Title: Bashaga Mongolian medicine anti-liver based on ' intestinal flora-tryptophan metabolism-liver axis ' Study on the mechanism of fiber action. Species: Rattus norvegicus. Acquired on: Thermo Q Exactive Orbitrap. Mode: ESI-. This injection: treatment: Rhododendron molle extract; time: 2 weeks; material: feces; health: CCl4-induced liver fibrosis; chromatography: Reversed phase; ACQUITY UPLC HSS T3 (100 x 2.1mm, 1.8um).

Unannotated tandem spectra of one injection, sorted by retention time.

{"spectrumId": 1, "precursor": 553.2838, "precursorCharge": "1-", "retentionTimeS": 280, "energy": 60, "mz": [61.9869, 79.9558, 80.9635, 95.9508, 96.9586, 103.9188, 407.2792], "intensity": [17, 23, 7, 15, 100, 2, 6]}

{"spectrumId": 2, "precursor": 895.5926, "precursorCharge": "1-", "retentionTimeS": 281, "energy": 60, "mz": [131.0635, 139.8943, 202.7670, 283.9106, 298.8240, 378.9437], "intensity": [87, 83, 88, 85, 100, 87]}

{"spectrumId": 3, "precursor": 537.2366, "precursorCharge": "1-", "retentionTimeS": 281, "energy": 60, "mz": [61.9868, 67.9976, 79.9559, 80.9638, 96.9588, 105.9683, 178.2321, 295.7312, 446.1287], "intensity": [19, 7, 61, 9, 100, 8, 7, 8, 9]}

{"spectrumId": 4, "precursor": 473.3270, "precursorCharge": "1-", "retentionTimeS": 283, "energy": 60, "mz": [79.1149, 83.0486, 96.9586, 163.0416, 308.8670, 314.6929, 360.2109, 393.2345, 407.8178, 473.3256], "intensity": [45, 94, 100, 54, 55, 54, 53, 54, 54, 91]}

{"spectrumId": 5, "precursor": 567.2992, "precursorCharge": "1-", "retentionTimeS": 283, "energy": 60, "mz": [61.9868, 65.9933, 79.9559, 80.9636, 95.9508, 96.9586, 202.1087, 567.2974], "intensity": [15, 2, 55, 5, 23, 100, 2, 4]}

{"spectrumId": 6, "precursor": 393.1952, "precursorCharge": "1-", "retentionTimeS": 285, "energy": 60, "mz": [73.0503, 79.9559, 80.9637, 117.9216, 187.8136], "intensity": [5, 69, 100, 5, 5]}

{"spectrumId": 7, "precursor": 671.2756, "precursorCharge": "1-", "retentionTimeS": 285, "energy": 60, "mz": [79.9557, 80.9637, 277.6946, 521.2751], "intensity": [14, 100, 3, 3]}

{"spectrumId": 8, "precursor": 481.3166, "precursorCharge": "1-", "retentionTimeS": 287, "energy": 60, "mz": [61.9869, 66.0790, 79.9560, 96.9584, 156.0187, 195.1233, 218.2347, 349.0052, 351.8463, 476.7395], "intensity": [100, 9, 19, 13, 8, 11, 10, 9, 9, 10]}

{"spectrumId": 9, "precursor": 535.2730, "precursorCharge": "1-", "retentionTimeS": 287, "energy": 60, "mz": [61.9870, 79.9559, 89.0257, 96.9586, 128.0908, 242.1372, 262.1923, 403.7434, 512.1073], "intensity": [17, 100, 4, 7, 4, 5, 5, 5, 4]}

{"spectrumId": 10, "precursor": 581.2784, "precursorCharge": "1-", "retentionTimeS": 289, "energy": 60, "mz": [61.9868, 63.0239, 63.9565, 79.9558, 95.9506, 96.9585, 96.9767, 112.1393, 345.8719], "intensity": [62, 14, 12, 76, 17, 100, 16, 17, 15]}

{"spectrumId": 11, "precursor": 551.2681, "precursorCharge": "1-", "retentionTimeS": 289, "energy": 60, "mz": [61.9868, 79.9559, 80.9636, 83.0487, 84.1202, 95.9507, 96.9586, 121.0411, 187.0559, 363.9653, 385.3313], "intensity": [25, 100, 10, 10, 5, 29, 94, 5, 5, 6, 5]}

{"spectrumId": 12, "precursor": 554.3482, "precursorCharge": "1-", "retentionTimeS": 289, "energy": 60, "mz": [61.9869, 68.0915, 78.9575, 79.9558, 96.9587, 205.2237, 239.2437, 279.8658, 346.1037], "intensity": [29, 4, 4, 33, 100, 4, 4, 4, 5]}

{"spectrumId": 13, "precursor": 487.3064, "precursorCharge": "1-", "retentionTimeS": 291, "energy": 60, "mz": [57.0330, 79.9554, 96.9584, 349.9960, 437.2002], "intensity": [11, 16, 100, 11, 12]}

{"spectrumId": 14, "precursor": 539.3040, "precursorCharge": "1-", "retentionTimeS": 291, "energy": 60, "mz": [61.9870, 79.9558, 80.9637, 95.9507, 96.9586, 151.0061, 191.0698, 303.9170, 343.1744], "intensity": [35, 100, 7, 19, 71, 5, 4, 4, 4]}

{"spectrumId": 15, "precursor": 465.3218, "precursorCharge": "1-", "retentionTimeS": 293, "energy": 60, "mz": [61.9867, 69.0330, 77.0721, 79.9558, 96.9587, 465.3210], "intensity": [28, 31, 29, 37, 100, 27]}

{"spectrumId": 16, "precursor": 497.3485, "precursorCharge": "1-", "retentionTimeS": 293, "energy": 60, "mz": [57.9009, 59.0399, 61.9869, 79.9560, 80.9637, 82.0629, 91.0007, 96.9586, 186.8158, 191.2228], "intensity": [13, 13, 52, 27, 17, 13, 13, 100, 19, 16]}

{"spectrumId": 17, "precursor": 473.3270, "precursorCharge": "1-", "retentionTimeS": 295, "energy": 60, "mz": [61.9869, 66.9612, 73.0280, 78.9523, 89.1229, 96.9587, 437.0930], "intensity": [67, 40, 43, 41, 38, 100, 53]}

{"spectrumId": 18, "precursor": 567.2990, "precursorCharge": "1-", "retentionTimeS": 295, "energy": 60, "mz": [61.9870, 79.9558, 80.9636, 95.9509, 96.9587, 454.0348, 529.7856], "intensity": [48, 61, 7, 26, 100, 7, 7]}

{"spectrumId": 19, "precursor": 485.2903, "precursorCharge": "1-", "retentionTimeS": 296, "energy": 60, "mz": [61.9868, 83.0486, 96.9588, 266.1370, 462.1871], "intensity": [97, 21, 100, 23, 22]}

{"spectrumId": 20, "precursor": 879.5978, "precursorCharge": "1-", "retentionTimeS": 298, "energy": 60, "mz": [180.9742, 256.1914, 521.3344, 553.4093, 595.3442], "intensity": [80, 74, 100, 78, 86]}

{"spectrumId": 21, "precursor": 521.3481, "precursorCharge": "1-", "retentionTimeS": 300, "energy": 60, "mz": [78.2824, 79.9559, 92.3399, 92.3455, 96.9587, 105.2393, 205.8992, 207.5113, 408.6411], "intensity": [28, 35, 59, 42, 100, 25, 24, 30, 28]}

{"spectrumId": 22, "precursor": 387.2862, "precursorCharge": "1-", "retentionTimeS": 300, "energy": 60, "mz": [79.9559, 104.8766, 130.8846, 249.7216], "intensity": [100, 81, 72, 78]}

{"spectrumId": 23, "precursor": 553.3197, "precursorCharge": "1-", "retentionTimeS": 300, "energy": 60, "mz": [54.9148, 61.9869, 79.9558, 95.9507, 96.9587, 140.8831, 171.9126, 211.1508], "intensity": [4, 36, 59, 12, 100, 5, 5, 5]}

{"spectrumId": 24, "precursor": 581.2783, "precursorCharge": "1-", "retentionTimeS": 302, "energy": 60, "mz": [60.9183, 61.9868, 67.9432, 79.9557, 80.9636, 86.8671, 96.9586, 171.9480, 179.0859, 186.9237, 271.0360, 340.2505, 489.0197, 489.6652], "intensity": [15, 64, 13, 100, 17, 15, 62, 17, 15, 19, 14, 15, 19, 20]}

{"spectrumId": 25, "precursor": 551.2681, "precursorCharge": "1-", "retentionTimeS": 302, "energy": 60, "mz": [61.9869, 79.9559, 83.0488, 95.9508, 96.9587, 125.0263, 139.8962, 279.1822, 296.7363, 375.8266], "intensity": [31, 100, 9, 24, 69, 6, 6, 7, 6, 7]}

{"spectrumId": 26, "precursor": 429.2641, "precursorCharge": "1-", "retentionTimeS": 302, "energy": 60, "mz": [79.9557, 80.9634, 302.2668, 345.8134], "intensity": [69, 100, 70, 76]}

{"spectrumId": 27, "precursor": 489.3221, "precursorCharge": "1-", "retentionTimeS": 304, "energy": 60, "mz": [57.0282, 61.9869, 83.0487, 83.9913, 308.1380, 437.8194], "intensity": [22, 25, 100, 18, 25, 24]}

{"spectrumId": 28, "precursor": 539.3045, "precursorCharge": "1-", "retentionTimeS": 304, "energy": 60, "mz": [61.9868, 79.9559, 95.9510, 96.9586, 539.2974], "intensity": [8, 18, 6, 100, 2]}

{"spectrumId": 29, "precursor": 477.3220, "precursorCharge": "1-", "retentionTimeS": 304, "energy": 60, "mz": [54.4557, 69.3114, 76.8079, 92.3428, 124.1570, 200.6706, 336.5266], "intensity": [32, 36, 39, 100, 38, 50, 47]}

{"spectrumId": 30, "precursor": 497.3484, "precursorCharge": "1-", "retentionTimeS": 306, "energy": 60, "mz": [61.9868, 65.9806, 79.9557, 80.9638, 96.9586, 188.2315, 344.0597, 369.1158, 459.7667], "intensity": [100, 18, 45, 27, 38, 24, 21, 26, 23]}

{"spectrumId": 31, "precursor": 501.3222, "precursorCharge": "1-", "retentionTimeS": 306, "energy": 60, "mz": [61.9869, 66.0718, 76.0424, 79.9557, 85.0175, 96.9586], "intensity": [23, 19, 21, 34, 27, 100]}

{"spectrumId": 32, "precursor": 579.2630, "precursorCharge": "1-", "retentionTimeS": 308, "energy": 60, "mz": [61.9868, 79.9559, 80.9636, 83.0488, 95.9508, 96.9586, 163.0058, 197.1146], "intensity": [3, 100, 4, 26, 31, 40, 11, 2]}

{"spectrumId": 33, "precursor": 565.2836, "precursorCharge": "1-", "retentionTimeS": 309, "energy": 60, "mz": [61.9868, 64.8844, 68.9171, 79.9559, 83.0939, 96.9585], "intensity": [15, 7, 7, 93, 8, 100]}

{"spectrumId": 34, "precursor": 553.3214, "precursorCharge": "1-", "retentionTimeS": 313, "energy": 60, "mz": [61.9868, 79.9560, 80.9636, 81.9521, 83.0487, 95.9510, 96.9587, 97.9465, 98.9546, 165.9543, 171.0564, 195.1239, 355.9920], "intensity": [17, 100, 6, 26, 17, 42, 93, 5, 8, 4, 4, 4, 4]}

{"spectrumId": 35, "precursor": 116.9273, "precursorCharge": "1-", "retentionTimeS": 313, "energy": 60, "mz": [52.3148, 53.1159, 54.7454, 57.5798, 63.5346, 67.2101, 83.5906, 92.3423, 93.2524, 99.9243, 100.9248, 116.9274], "intensity": [2, 2, 2, 2, 3, 2, 2, 12, 3, 100, 5, 19]}

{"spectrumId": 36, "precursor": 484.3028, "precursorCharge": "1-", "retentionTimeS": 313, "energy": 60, "mz": [61.9869], "intensity": [100]}

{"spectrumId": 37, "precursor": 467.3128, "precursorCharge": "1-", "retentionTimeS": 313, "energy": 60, "mz": [57.0330, 58.0283, 76.0394, 80.9609], "intensity": [100, 99, 22, 21]}

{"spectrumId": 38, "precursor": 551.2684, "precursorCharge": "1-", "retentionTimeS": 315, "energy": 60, "mz": [79.9559, 80.9636, 83.0488, 95.9508, 96.9587, 163.0059, 521.2268, 551.2673], "intensity": [100, 3, 25, 37, 44, 13, 4, 6]}

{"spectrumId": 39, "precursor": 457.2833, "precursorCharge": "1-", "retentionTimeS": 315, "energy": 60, "mz": [96.9587, 140.0121, 151.8453, 250.0732], "intensity": [100, 56, 60, 56]}

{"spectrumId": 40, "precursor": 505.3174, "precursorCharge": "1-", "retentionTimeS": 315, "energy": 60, "mz": [61.9868, 82.9524, 110.0798, 307.7299], "intensity": [100, 32, 23, 29]}

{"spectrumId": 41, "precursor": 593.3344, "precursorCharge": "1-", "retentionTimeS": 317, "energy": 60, "mz": [59.0124, 79.0897, 83.0746, 100.9043, 118.0656, 137.8454, 178.8699, 202.8753, 265.0544, 318.8691], "intensity": [100, 54, 53, 54, 55, 65, 60, 62, 62, 60]}

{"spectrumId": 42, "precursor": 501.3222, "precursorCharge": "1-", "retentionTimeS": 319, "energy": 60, "mz": [53.9545, 61.9869, 79.9558, 96.9588, 122.9718, 194.1780, 321.8932, 501.3252], "intensity": [19, 95, 43, 85, 21, 24, 23, 100]}

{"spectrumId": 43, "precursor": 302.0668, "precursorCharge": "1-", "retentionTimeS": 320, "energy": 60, "mz": [79.9558, 91.0175, 96.9585, 107.0363, 195.1822, 199.0455, 202.2140], "intensity": [15, 65, 9, 100, 7, 7, 8]}

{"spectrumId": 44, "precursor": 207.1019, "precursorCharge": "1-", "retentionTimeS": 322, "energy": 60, "mz": [61.9870, 65.0383, 81.0330, 116.8501, 145.9930, 149.0598, 177.0554], "intensity": [100, 12, 27, 12, 10, 53, 26]}

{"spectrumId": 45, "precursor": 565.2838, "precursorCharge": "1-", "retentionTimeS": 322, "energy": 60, "mz": [53.9234, 61.9868, 79.9559, 80.9642, 95.9507, 96.9586], "intensity": [5, 17, 66, 8, 8, 100]}

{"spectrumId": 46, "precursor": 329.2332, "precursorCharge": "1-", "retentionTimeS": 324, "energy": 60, "mz": [67.2769, 84.4321, 92.3411, 224.7455], "intensity": [24, 24, 100, 24]}

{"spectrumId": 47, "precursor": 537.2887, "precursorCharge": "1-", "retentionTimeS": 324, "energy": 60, "mz": [61.9869, 68.9348, 79.9559, 80.9637, 96.9587, 130.9997, 140.0534, 391.2842], "intensity": [7, 3, 58, 3, 100, 3, 4, 5]}

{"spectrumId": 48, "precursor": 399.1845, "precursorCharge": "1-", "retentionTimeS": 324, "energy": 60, "mz": [79.9559, 95.9508, 96.9586, 144.0543, 227.2057], "intensity": [100, 16, 7, 4, 5]}

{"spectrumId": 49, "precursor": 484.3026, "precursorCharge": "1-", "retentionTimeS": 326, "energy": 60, "mz": [52.9857, 61.9869, 79.9557, 80.0422, 85.8946, 96.9585], "intensity": [3, 100, 4, 4, 3, 9]}

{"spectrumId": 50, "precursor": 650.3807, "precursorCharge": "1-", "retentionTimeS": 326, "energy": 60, "mz": [92.0492, 94.0897, 227.2272, 342.9310, 377.3437], "intensity": [100, 45, 61, 64, 60]}

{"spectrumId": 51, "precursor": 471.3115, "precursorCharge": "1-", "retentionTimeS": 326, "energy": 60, "mz": [54.0442, 61.9869, 80.9640, 96.9589, 101.1006, 127.0377, 204.1316, 309.2275, 471.3102], "intensity": [17, 41, 28, 100, 26, 23, 25, 24, 44]}
